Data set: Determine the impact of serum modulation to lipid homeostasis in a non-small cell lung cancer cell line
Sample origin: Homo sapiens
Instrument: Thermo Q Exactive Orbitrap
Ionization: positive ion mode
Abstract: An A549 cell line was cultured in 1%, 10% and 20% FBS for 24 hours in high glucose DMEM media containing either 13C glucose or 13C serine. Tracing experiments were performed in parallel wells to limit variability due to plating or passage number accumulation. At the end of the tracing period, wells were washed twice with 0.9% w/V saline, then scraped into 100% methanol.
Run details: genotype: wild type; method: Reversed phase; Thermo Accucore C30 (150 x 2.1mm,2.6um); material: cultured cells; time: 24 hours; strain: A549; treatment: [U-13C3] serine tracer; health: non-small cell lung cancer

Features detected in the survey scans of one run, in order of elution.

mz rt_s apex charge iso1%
726.542 1190 1.7e5 - -
957.269 1190 1.4e5 1 81
948.287 1190 1.1e5 1 89
768.531 1190 9.2e4 - -
401.075 1190 9.2e4 - -
774.539 1191 5.1e5 1 47
806.605 1191 2.8e5 - -
647.670 1191 1.5e5 - -
934.292 1191 1.4e5 1 89
808.666 1191 1.3e5 - -
826.678 1191 4.6e5 1 67
664.697 1191 3.7e5 1 47
794.604 1192 6.5e5 1 44
589.555 1192 2.8e5 - -
475.462 1192 1.3e5 - -
743.623 1192 1.1e5 - -
588.353 1192 1.0e5 - -
807.609 1192 1.5e5 - -
310.144 1192 1.1e5 - -
577.566 1192 9.6e4 - -
1278.331 1193 2.5e5 1 120
683.635 1193 4.1e5 1 41
742.619 1193 2.0e5 - -
688.587 1193 2.0e5 - -
1229.064 1193 1.8e5 1 83
549.487 1193 1.0e5 - -
481.157 1193 1.0e5 - -
676.532 1194 4.6e5 1 41
620.565 1194 3.9e5 1 49
368.321 1194 3.7e5 - -
654.597 1194 2.8e5 - -
615.576 1194 2.0e5 - -
527.504 1194 1.9e5 - -
541.291 1194 1.2e5 - -
509.493 1194 9.9e4 - -
1251.128 1194 8.9e4 - -
607.470 1195 5.7e5 1 39
332.321 1195 3.4e5 - -
1160.001 1195 2.9e5 1 99
1255.080 1195 2.5e5 1 78
